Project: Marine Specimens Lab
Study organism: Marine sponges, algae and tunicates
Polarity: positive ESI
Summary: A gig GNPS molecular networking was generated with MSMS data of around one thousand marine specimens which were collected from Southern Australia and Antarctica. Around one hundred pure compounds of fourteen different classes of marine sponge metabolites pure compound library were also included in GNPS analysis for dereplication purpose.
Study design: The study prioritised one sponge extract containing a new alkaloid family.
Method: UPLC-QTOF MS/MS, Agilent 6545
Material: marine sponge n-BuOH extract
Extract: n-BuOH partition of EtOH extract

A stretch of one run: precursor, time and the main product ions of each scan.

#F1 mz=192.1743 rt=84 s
77.036 → 4
79.050 → 5
91.051 → 3
120.079 → 57
121.079 → 8
132.050 → 3
132.078 → 5
133.089 → 4
134.095 → 8
135.105 → 19
146.094 → 7
147.105 → 16
148.109 → 4
149.111 → 12
162.125 → 100
163.129 → 25
164.136 → 3
165.073 → 3

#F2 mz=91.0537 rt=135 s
50.013 → 35
51.021 → 100
52.029 → 14
53.038 → 7
56.962 → 6
62.013 → 8
63.020 → 23
65.036 → 44
75.019 → 4
77.034 → 20
78.044 → 4
79.039 → 14

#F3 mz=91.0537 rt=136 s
50.013 → 11
51.020 → 100
52.028 → 6
53.034 → 4
61.004 → 8
62.014 → 6
63.021 → 7
65.036 → 18
79.034 → 7

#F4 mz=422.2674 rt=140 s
55.016 → 30
69.027 → 67
79.008 → 26
81.024 → 53
83.038 → 50
95.039 → 100
107.036 → 45
109.050 → 71
119.036 → 29
121.051 → 45
123.063 → 26
133.051 → 25
135.064 → 45
145.048 → 36
161.007 → 33
172.022 → 95
186.038 → 42
218.026 → 37
227.048 → 26
238.065 → 37
378.227 → 98
379.234 → 44

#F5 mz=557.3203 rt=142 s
69.025 → 85
95.038 → 52
97.018 → 36
107.034 → 30
109.052 → 50
121.051 → 28
126.967 → 28
157.052 → 40
163.099 → 29
169.043 → 29
172.021 → 60
191.123 → 46
197.078 → 40
203.126 → 34
218.025 → 59
232.046 → 38
244.046 → 32
260.075 → 33
286.082 → 32
298.088 → 51
422.219 → 100
423.226 → 71

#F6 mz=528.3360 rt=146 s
69.028 → 19
79.007 → 17
81.025 → 31
82.020 → 20
95.038 → 43
98.938 → 38
107.037 → 54
108.981 → 28
119.032 → 24
146.010 → 22
185.073 → 16
200.049 → 17
218.027 → 49
232.040 → 33
274.090 → 25
286.084 → 29
300.106 → 35
321.204 → 26
378.228 → 66
379.230 → 30
424.237 → 100
425.250 → 25

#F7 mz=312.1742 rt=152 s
76.994 → 6
91.008 → 51
95.001 → 4
103.008 → 7
104.001 → 38
105.002 → 6
106.020 → 6
115.005 → 100
116.009 → 9
117.019 → 6
118.026 → 5
119.022 → 19
131.032 → 4
144.028 → 19
178.024 → 23
179.028 → 4
191.036 → 4
193.049 → 6
194.049 → 4
204.038 → 4
220.058 → 35
221.060 → 7

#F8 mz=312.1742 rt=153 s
57.028 → 10
67.014 → 7
81.022 → 6
91.007 → 49
93.024 → 6
95.039 → 7
103.006 → 5
104.000 → 35
106.016 → 8
115.005 → 100
116.007 → 16
117.018 → 12
119.022 → 12
119.033 → 6
120.033 → 5
143.031 → 6
144.029 → 18
178.024 → 20
183.060 → 6
193.047 → 8
220.057 → 20
221.064 → 9

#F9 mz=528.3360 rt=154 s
81.024 → 41
93.023 → 33
95.039 → 46
107.037 → 20
109.051 → 17
121.051 → 23
123.068 → 19
149.082 → 28
157.013 → 21
174.038 → 29
191.124 → 29
205.137 → 16
218.025 → 51
219.031 → 22
220.042 → 100
221.050 → 21
232.047 → 16
288.108 → 24
296.149 → 26
300.109 → 22
378.226 → 22
424.238 → 45

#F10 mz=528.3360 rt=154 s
69.025 → 22
83.036 → 21
95.037 → 22
109.052 → 40
121.050 → 17
133.050 → 18
135.066 → 25
147.062 → 20
157.012 → 17
157.046 → 17
172.019 → 24
174.037 → 45
177.107 → 23
191.122 → 32
192.128 → 19
199.091 → 17
205.139 → 31
218.023 → 30
220.042 → 100
242.100 → 19
288.108 → 26
424.242 → 19

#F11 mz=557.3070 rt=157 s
55.014 → 30
56.993 → 22
57.030 → 16
67.011 → 16
69.027 → 58
70.968 → 8
71.043 → 9
75.000 → 33
80.988 → 25
81.022 → 12
83.040 → 26
85.052 → 8
95.038 → 8
97.055 → 18
98.936 → 100
98.995 → 11
108.979 → 48
109.051 → 11
111.068 → 8
144.999 → 8
154.957 → 8
163.007 → 8

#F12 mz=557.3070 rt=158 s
55.031 → 14
57.010 → 10
57.048 → 12
67.025 → 12
69.041 → 37
70.044 → 6
71.018 → 6
71.056 → 10
75.012 → 17
80.937 → 8
80.999 → 17
81.037 → 13
83.051 → 36
95.046 → 14
97.061 → 10
98.943 → 100
99.003 → 9
108.983 → 51
109.054 → 7
154.943 → 6
162.991 → 14
260.924 → 6

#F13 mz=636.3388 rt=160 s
95.040 → 14
109.052 → 8
121.052 → 9
123.065 → 12
136.995 → 100
137.994 → 9
145.048 → 10
149.080 → 20
152.018 → 13
159.064 → 9
163.097 → 11
177.118 → 8
180.013 → 9
189.109 → 15
218.021 → 9
242.062 → 10
256.076 → 11
258.057 → 8
260.073 → 11
394.221 → 23
422.224 → 64
423.226 → 19

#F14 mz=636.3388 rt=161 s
69.026 → 12
81.025 → 8
95.039 → 7
109.053 → 12
119.034 → 8
133.045 → 6
135.988 → 6
136.995 → 100
146.005 → 6
163.095 → 6
175.095 → 6
192.124 → 6
200.056 → 5
206.023 → 6
244.079 → 8
260.076 → 7
270.092 → 7
376.214 → 8
394.220 → 11
422.220 → 35
423.226 → 11
440.235 → 7

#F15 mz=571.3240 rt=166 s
55.013 → 21
57.029 → 30
67.010 → 8
69.026 → 53
71.006 → 6
71.041 → 9
75.000 → 23
80.988 → 13
81.023 → 10
83.040 → 22
85.053 → 9
95.037 → 9
97.053 → 29
98.054 → 9
98.935 → 100
108.980 → 18
109.049 → 6
111.066 → 10
126.987 → 12
154.956 → 8
172.966 → 9
260.977 → 5

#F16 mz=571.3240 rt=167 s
55.014 → 21
56.992 → 19
57.029 → 23
69.027 → 50
70.028 → 5
71.043 → 6
75.000 → 23
80.990 → 8
80.996 → 6
81.025 → 13
83.041 → 53
85.056 → 5
95.039 → 16
97.055 → 39
98.056 → 5
98.937 → 100
108.979 → 12
109.052 → 9
111.068 → 16
121.048 → 5
126.988 → 16
144.998 → 5

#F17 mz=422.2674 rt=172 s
55.014 → 34
57.028 → 35
69.025 → 47
81.026 → 51
83.041 → 38
93.024 → 30
95.038 → 100
107.037 → 40
109.052 → 43
117.020 → 30
145.047 → 35
147.063 → 30
186.036 → 54
200.055 → 35
212.057 → 37
224.052 → 54
231.031 → 32
232.040 → 44
238.069 → 70
240.082 → 30
298.089 → 28
365.203 → 39

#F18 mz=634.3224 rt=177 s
67.011 → 12
81.024 → 13
82.027 → 12
83.039 → 27
95.038 → 29
109.051 → 19
121.046 → 12
123.064 → 15
136.994 → 100
137.078 → 15
149.079 → 12
163.093 → 14
197.041 → 18
228.046 → 11
243.154 → 16
286.051 → 11
288.067 → 11
300.067 → 21
302.083 → 16
337.196 → 13
392.199 → 11
438.216 → 14

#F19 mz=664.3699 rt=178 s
81.023 → 32
95.039 → 49
109.052 → 31
136.992 → 77
137.079 → 34
149.076 → 28
163.092 → 34
177.109 → 46
180.008 → 26
191.125 → 42
256.076 → 21
270.096 → 22
337.199 → 40
376.208 → 23
377.220 → 21
394.226 → 63
395.223 → 25
422.220 → 100
423.230 → 23
450.255 → 42
451.253 → 21
452.262 → 20

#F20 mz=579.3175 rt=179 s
69.025 → 15
83.038 → 10
97.051 → 12
109.051 → 14
121.048 → 13
123.064 → 14
136.994 → 100
137.078 → 39
143.032 → 13
149.077 → 10
158.046 → 8
163.093 → 18
171.059 → 11
185.041 → 16
187.057 → 8
189.111 → 10
191.122 → 28
199.055 → 16
229.060 → 10
337.202 → 11
384.202 → 10
554.203 → 9

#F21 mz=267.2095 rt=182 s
67.011 → 20
69.026 → 58
79.007 → 21
91.008 → 32
105.020 → 100
117.018 → 11
119.036 → 23
129.016 → 15
141.018 → 20
142.029 → 19
144.036 → 11
154.022 → 19
156.041 → 23
157.045 → 19
167.032 → 24
168.039 → 14
169.048 → 25
170.053 → 17
181.049 → 14
182.055 → 29
183.061 → 22
196.073 → 12

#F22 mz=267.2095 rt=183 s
52.999 → 16
55.014 → 48
69.028 → 49
76.992 → 17
91.006 → 33
95.034 → 21
105.021 → 100
106.028 → 17
119.035 → 47
128.013 → 17
131.034 → 13
134.058 → 13
141.017 → 13
142.024 → 27
145.049 → 14
154.022 → 22
155.031 → 19
156.040 → 25
157.047 → 24
167.033 → 30
169.050 → 41
182.054 → 16

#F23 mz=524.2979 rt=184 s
83.035 → 5
95.034 → 5
97.054 → 4
104.058 → 4
107.038 → 4
111.042 → 4
116.053 → 4
123.061 → 3
132.970 → 4
136.990 → 3
137.077 → 4
160.021 → 4
173.073 → 4
209.027 → 4
354.111 → 3
370.274 → 5
411.193 → 4
446.210 → 8
447.218 → 4
464.231 → 100
465.233 → 37
466.232 → 3

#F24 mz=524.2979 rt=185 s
81.112 → 4
82.020 → 6
95.037 → 5
104.059 → 7
107.037 → 3
112.058 → 5
121.028 → 4
123.045 → 4
173.010 → 5
184.015 → 3
188.057 → 5
198.996 → 4
223.049 → 7
387.159 → 4
402.221 → 4
446.219 → 5
447.233 → 4
464.233 → 100
465.234 → 21
466.230 → 7
494.241 → 4

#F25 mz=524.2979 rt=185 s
69.025 → 4
85.056 → 4
86.055 → 7
95.002 → 4
104.062 → 4
131.036 → 3
133.013 → 7
145.011 → 5
167.058 → 5
184.016 → 10
228.045 → 4
402.221 → 5
446.218 → 6
447.223 → 8
464.232 → 100
465.233 → 18
466.249 → 6
497.305 → 3

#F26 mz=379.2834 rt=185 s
55.014 → 19
57.029 → 12
67.012 → 18
68.988 → 9
69.026 → 100
79.010 → 9
83.040 → 13
93.023 → 22
105.022 → 23
107.035 → 23
109.052 → 17
111.069 → 39
119.034 → 7
120.038 → 9
121.052 → 18
131.032 → 11
133.053 → 7
143.029 → 8
147.064 → 9
159.061 → 7
161.079 → 7
185.080 → 7

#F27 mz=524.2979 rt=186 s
72.078 → 3
99.039 → 3
102.127 → 3
119.081 → 6
133.096 → 3
137.042 → 3
171.111 → 3
172.102 → 3
247.050 → 3
330.264 → 4
356.192 → 5
402.270 → 3
446.267 → 9
447.264 → 4
464.271 → 80
465.280 → 19
466.281 → 6
524.299 → 100

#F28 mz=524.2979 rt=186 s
60.038 → 8
110.055 → 4
137.041 → 6
143.988 → 4
168.008 → 6
171.026 → 5
211.053 → 4
228.088 → 3
254.098 → 7
307.154 → 5
308.071 → 4
319.225 → 7
402.223 → 10
403.236 → 5
411.219 → 4
446.212 → 11
451.166 → 5
454.233 → 4
464.239 → 100
465.237 → 33
465.256 → 25
467.235 → 6

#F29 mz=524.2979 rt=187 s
79.007 → 7
82.030 → 8
97.014 → 8
107.037 → 11
109.013 → 9
119.037 → 7
144.046 → 7
147.025 → 14
176.062 → 8
187.053 → 12
198.126 → 10
223.050 → 11
228.008 → 11
244.044 → 8
275.114 → 7
402.220 → 9
446.215 → 23
464.229 → 96
465.234 → 100
466.230 → 20
466.301 → 7
508.331 → 7

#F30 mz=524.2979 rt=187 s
60.014 → 9
67.011 → 13
82.027 → 8
86.051 → 11
87.047 → 10
95.038 → 10
104.058 → 9
107.036 → 10
109.053 → 12
137.040 → 8
150.082 → 9
174.078 → 12
211.056 → 8
260.154 → 10
399.161 → 14
446.221 → 15
446.244 → 11
447.223 → 10
464.232 → 100
464.286 → 12
465.236 → 48
508.207 → 9

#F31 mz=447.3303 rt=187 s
55.014 → 100
56.993 → 80
57.029 → 46
67.012 → 14
68.990 → 92
69.026 → 63
70.030 → 13
70.969 → 14
72.984 → 34
74.998 → 17
80.986 → 12
81.024 → 26
83.039 → 31
86.997 → 16
93.022 → 12
95.038 → 40
96.981 → 60
97.053 → 38
105.020 → 16
114.987 → 23
123.066 → 14
143.031 → 17

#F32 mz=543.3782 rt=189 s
69.025 → 64
95.037 → 86
105.020 → 36
109.052 → 68
123.068 → 58
131.033 → 50
137.081 → 41
157.049 → 36
187.056 → 28
187.093 → 32
215.050 → 27
227.050 → 31
229.068 → 43
237.069 → 30
255.079 → 31
283.110 → 28
365.198 → 48
383.203 → 59
384.213 → 32
409.233 → 100
410.239 → 45
483.315 → 51

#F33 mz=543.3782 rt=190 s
81.026 → 23
95.039 → 48
97.046 → 15
109.054 → 26
123.066 → 37
135.062 → 16
137.080 → 23
149.081 → 20
161.008 → 24
173.008 → 16
187.017 → 25
199.058 → 18
203.028 → 16
223.056 → 16
225.070 → 15
229.143 → 23
241.067 → 18
365.193 → 22
383.210 → 96
409.236 → 100
410.243 → 27
483.310 → 24

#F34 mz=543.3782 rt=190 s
69.041 → 60
83.049 → 38
85.030 → 45
95.044 → 68
97.060 → 35
109.060 → 41
135.060 → 43
137.073 → 42
145.040 → 39
160.994 → 41
163.079 → 31
191.100 → 59
199.030 → 34
220.997 → 34
249.059 → 33
271.046 → 31
305.016 → 31
365.094 → 100
383.100 → 80
409.122 → 92
410.113 → 46
483.162 → 37

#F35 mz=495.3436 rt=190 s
60.032 → 26
81.036 → 46
85.026 → 25
95.049 → 24
104.063 → 100
123.027 → 28
124.948 → 30
125.041 → 71
138.936 → 26
140.993 → 25
145.039 → 25
155.046 → 33
183.998 → 27
192.089 → 26
206.069 → 25
219.075 → 54
228.966 → 25
228.987 → 31
233.977 → 37
274.056 → 29
288.031 → 51
438.107 → 28

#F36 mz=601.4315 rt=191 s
70.021 → 100
71.022 → 3
112.038 → 70
113.040 → 7
114.053 → 6
186.037 → 4
188.076 → 4
220.075 → 4
366.219 → 4
418.265 → 5
435.284 → 10
436.290 → 5
460.288 → 4
461.290 → 5
477.313 → 14
478.314 → 10
537.340 → 43
538.349 → 20
539.343 → 5
555.358 → 4
583.385 → 19
584.391 → 6

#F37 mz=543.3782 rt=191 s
81.023 → 27
95.040 → 55
102.080 → 67
109.050 → 46
123.066 → 52
131.030 → 35
137.079 → 42
161.008 → 25
191.118 → 25
199.053 → 27
201.033 → 27
227.049 → 45
229.070 → 28
241.065 → 40
337.200 → 30
364.741 → 29
365.195 → 27
383.199 → 71
383.213 → 53
409.239 → 100
410.248 → 52
483.306 → 25

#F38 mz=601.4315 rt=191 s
70.022 → 100
104.056 → 8
112.038 → 71
114.053 → 8
336.150 → 7
364.221 → 5
366.227 → 16
367.232 → 5
417.285 → 5
418.260 → 7
435.297 → 8
460.281 → 11
477.315 → 32
478.313 → 15
479.303 → 5
481.326 → 5
495.331 → 6
537.337 → 67
538.340 → 34
539.347 → 5
583.382 → 25
584.386 → 17

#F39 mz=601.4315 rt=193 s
70.021 → 63
71.023 → 8
112.037 → 47
114.053 → 9
123.070 → 8
131.081 → 5
215.084 → 6
296.121 → 7
336.152 → 9
418.267 → 8
419.263 → 5
435.285 → 10
460.283 → 20
477.315 → 37
478.317 → 18
495.325 → 7
523.356 → 8
537.340 → 100
538.346 → 39
539.357 → 6
583.394 → 23
584.392 → 9

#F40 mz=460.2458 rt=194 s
55.014 → 100
57.028 → 22
69.027 → 57
79.007 → 25
81.024 → 47
83.039 → 32
93.024 → 32
105.026 → 32
119.037 → 36
121.047 → 36
128.993 → 26
136.010 → 29
197.081 → 24
199.093 → 29
204.049 → 34
228.044 → 26
230.062 → 91
282.093 → 64
387.169 → 31
388.182 → 23
403.197 → 40
431.242 → 23

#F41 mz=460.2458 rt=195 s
53.001 → 25
56.992 → 29
67.011 → 23
81.025 → 100
109.050 → 35
119.000 → 26
119.036 → 22
121.011 → 23
121.051 → 26
123.017 → 22
124.991 → 34
133.047 → 31
147.030 → 24
228.044 → 37
230.060 → 64
282.091 → 59
380.127 → 24
388.175 → 38
402.193 → 32
402.223 → 23
406.148 → 23
442.188 → 31

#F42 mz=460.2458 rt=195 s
67.011 → 33
71.041 → 45
93.021 → 45
96.046 → 40
97.018 → 33
108.035 → 38
117.019 → 47
121.052 → 53
139.053 → 34
157.045 → 35
162.976 → 34
166.006 → 38
182.976 → 33
228.045 → 100
229.043 → 42
230.065 → 40
231.062 → 43
269.077 → 47
283.090 → 37
288.254 → 49
324.102 → 35
341.112 → 32

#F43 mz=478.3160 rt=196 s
57.028 → 19
69.026 → 51
81.025 → 53
86.051 → 22
95.039 → 61
104.058 → 50
109.052 → 56
121.050 → 21
123.068 → 27
124.070 → 19
135.067 → 37
137.080 → 75
145.013 → 21
149.078 → 21
161.007 → 35
175.020 → 41
189.107 → 18
191.127 → 29
213.071 → 20
215.051 → 26
383.209 → 100
384.210 → 38

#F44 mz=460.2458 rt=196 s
55.014 → 22
57.028 → 41
69.026 → 53
81.023 → 58
93.023 → 23
95.036 → 69
97.002 → 35
121.049 → 32
125.009 → 22
135.027 → 30
135.068 → 33
147.063 → 24
152.999 → 27
216.091 → 30
229.057 → 24
230.065 → 67
264.050 → 33
266.144 → 29
282.092 → 100
283.095 → 27
328.107 → 30
431.167 → 22

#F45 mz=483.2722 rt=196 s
52.998 → 37
54.975 → 49
69.026 → 100
81.023 → 37
93.020 → 43
94.975 → 55
95.035 → 47
105.019 → 35
107.038 → 48
109.050 → 73
121.051 → 71
122.005 → 32
131.032 → 77
133.051 → 34
149.078 → 54
159.062 → 39
184.014 → 37
187.090 → 50
195.058 → 38
207.066 → 62
379.214 → 48
405.197 → 48

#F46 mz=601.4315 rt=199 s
70.023 → 40
112.037 → 17
137.077 → 8
160.019 → 9
191.127 → 7
335.176 → 7
337.198 → 8
418.261 → 7
420.249 → 11
435.288 → 9
436.297 → 8
460.289 → 13
477.311 → 34
478.307 → 11
495.320 → 9
523.352 → 7
524.365 → 7
537.337 → 100
538.339 → 49
539.348 → 12
583.385 → 21
584.383 → 19

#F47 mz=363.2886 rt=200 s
55.014 → 27
57.029 → 100
58.034 → 7
69.027 → 11
79.010 → 8
81.023 → 10
83.005 → 8
91.007 → 8
95.039 → 17
105.021 → 22
107.036 → 24
109.051 → 17
119.035 → 22
120.038 → 9
131.033 → 16
133.050 → 12
134.049 → 11
143.032 → 11
145.048 → 14
157.045 → 9
169.044 → 7
173.078 → 10

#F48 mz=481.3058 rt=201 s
57.028 → 4
67.009 → 4
69.027 → 3
70.022 → 15
79.009 → 4
81.025 → 5
91.007 → 3
95.036 → 7
104.057 → 4
105.022 → 3
107.037 → 16
116.021 → 24
119.033 → 4
133.047 → 4
134.045 → 100
135.048 → 4
147.065 → 3
159.065 → 3
218.060 → 3

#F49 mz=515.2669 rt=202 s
67.010 → 22
69.027 → 33
70.022 → 78
91.009 → 19
93.023 → 29
95.005 → 17
95.039 → 35
105.024 → 12
107.037 → 57
109.053 → 22
114.005 → 20
116.021 → 100
119.035 → 68
133.050 → 58
134.046 → 83
135.049 → 35
147.064 → 40
161.042 → 17
161.076 → 30
175.095 → 55
176.097 → 17
185.081 → 16

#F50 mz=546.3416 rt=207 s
55.012 → 31
69.026 → 63
81.024 → 100
83.039 → 48
95.037 → 95
107.034 → 34
109.052 → 54
121.013 → 35
121.050 → 37
133.014 → 35
135.990 → 81
137.080 → 67
145.048 → 28
147.061 → 29
181.991 → 30
201.071 → 51
203.071 → 28
230.059 → 38
256.076 → 52
270.092 → 55
302.083 → 35
337.201 → 64

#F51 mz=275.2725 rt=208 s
55.014 → 81
56.017 → 10
57.028 → 61
60.009 → 23
67.011 → 44
69.027 → 21
76.993 → 64
79.010 → 35
81.025 → 97
83.037 → 12
91.008 → 70
92.008 → 12
93.023 → 100
103.004 → 19
105.021 → 23
107.035 → 33
108.042 → 19
119.036 → 11
121.052 → 15
133.046 → 10
150.081 → 9
176.065 → 8

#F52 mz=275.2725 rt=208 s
53.000 → 12
55.014 → 98
57.028 → 29
67.010 → 34
69.027 → 33
71.039 → 15
76.993 → 70
79.009 → 84
80.012 → 10
81.023 → 100
91.008 → 56
93.023 → 79
95.035 → 12
105.019 → 38
107.034 → 16
107.967 → 15
111.030 → 11
137.036 → 9
149.076 → 9
167.035 → 15
178.947 → 9
195.025 → 10

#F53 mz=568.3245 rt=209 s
56.992 → 13
123.028 → 3
134.006 → 9
143.993 → 5
148.018 → 5
174.044 → 3
400.210 → 26
401.207 → 19
418.222 → 5
424.263 → 4
446.257 → 10
447.258 → 4
460.238 → 26
461.237 → 8
490.251 → 3
506.283 → 100
507.283 → 44
508.271 → 7
509.267 → 4
509.290 → 4
550.282 → 5

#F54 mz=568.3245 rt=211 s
82.976 → 3
134.006 → 5
143.981 → 4
400.098 → 60
401.100 → 11
446.123 → 16
447.119 → 3
460.090 → 30
461.094 → 10
490.090 → 7
506.117 → 100
507.119 → 38
508.120 → 5
550.088 → 3

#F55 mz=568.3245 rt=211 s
82.965 → 3
137.079 → 4
174.036 → 3
400.216 → 37
401.219 → 10
418.220 → 4
446.259 → 18
447.268 → 3
460.240 → 26
461.240 → 7
490.250 → 7
506.284 → 100
506.363 → 3
507.288 → 33
508.287 → 6

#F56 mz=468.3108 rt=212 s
55.013 → 49
67.010 → 31
69.026 → 57
79.011 → 35
81.023 → 35
95.037 → 100
109.051 → 34
121.050 → 66
123.065 → 31
149.078 → 50
161.005 → 51
172.020 → 78
191.123 → 70
199.019 → 35
218.026 → 37
227.048 → 57
238.067 → 48
240.083 → 42
241.067 → 53
284.072 → 49
285.079 → 30
422.231 → 31

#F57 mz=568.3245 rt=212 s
82.965 → 3
93.024 → 5
155.989 → 4
174.035 → 4
191.132 → 3
212.047 → 4
335.217 → 7
378.233 → 5
400.213 → 43
401.214 → 21
402.222 → 6
418.217 → 4
424.270 → 4
444.207 → 4
446.259 → 10
447.256 → 4
460.238 → 23
461.237 → 12
506.287 → 100
507.288 → 40
508.289 → 8
522.243 → 3

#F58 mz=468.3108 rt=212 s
55.014 → 59
69.025 → 92
81.024 → 100
95.039 → 84
107.038 → 75
109.052 → 31
121.050 → 55
161.009 → 31
163.096 → 29
172.023 → 90
183.061 → 28
186.035 → 37
191.125 → 61
212.055 → 50
218.024 → 49
224.051 → 43
227.048 → 48
238.065 → 31
241.071 → 38
270.054 → 29
284.071 → 65
298.088 → 56

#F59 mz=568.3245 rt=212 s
82.965 → 4
109.050 → 5
143.990 → 6
148.025 → 5
161.082 → 5
170.005 → 3
186.033 → 4
326.084 → 5
400.211 → 25
401.214 → 15
402.199 → 3
418.244 → 5
420.227 → 4
444.198 → 4
446.255 → 10
447.260 → 11
460.234 → 29
461.236 → 14
506.285 → 100
507.289 → 40
508.286 → 9
551.293 → 4

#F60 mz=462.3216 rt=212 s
57.030 → 29
69.027 → 37
81.023 → 63
95.038 → 100
109.049 → 67
119.037 → 26
135.064 → 31
137.082 → 74
143.032 → 26
149.080 → 80
151.023 → 25
161.078 → 24
163.022 → 43
163.093 → 42
179.015 → 31
191.127 → 33
193.027 → 25
201.035 → 30
211.055 → 28
215.050 → 39
229.067 → 31
243.080 → 27

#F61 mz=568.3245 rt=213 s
82.961 → 6
109.053 → 3
160.019 → 4
167.090 → 3
226.069 → 4
228.093 → 4
254.097 → 3
400.211 → 27
401.213 → 13
402.221 → 3
418.217 → 3
418.237 → 3
424.268 → 3
446.256 → 15
460.241 → 15
461.244 → 5
506.283 → 100
507.287 → 42
508.284 → 6

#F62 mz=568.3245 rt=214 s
67.011 → 7
69.025 → 9
95.035 → 9
99.031 → 9
123.066 → 6
147.033 → 5
199.125 → 6
204.046 → 5
228.075 → 6
241.087 → 6
359.194 → 7
390.202 → 6
400.207 → 15
401.207 → 8
446.251 → 13
446.270 → 6
460.230 → 30
461.237 → 14
506.281 → 100
507.285 → 46
508.279 → 8
509.282 → 5

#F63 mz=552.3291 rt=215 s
57.029 → 16
67.011 → 8
69.027 → 14
72.984 → 12
79.007 → 10
81.021 → 12
135.068 → 8
137.080 → 9
165.034 → 8
174.042 → 10
403.233 → 9
436.271 → 13
446.212 → 20
447.219 → 11
475.245 → 7
492.262 → 100
493.269 → 40
494.278 → 10
495.277 → 10
495.324 → 44
506.247 → 19
507.245 → 8
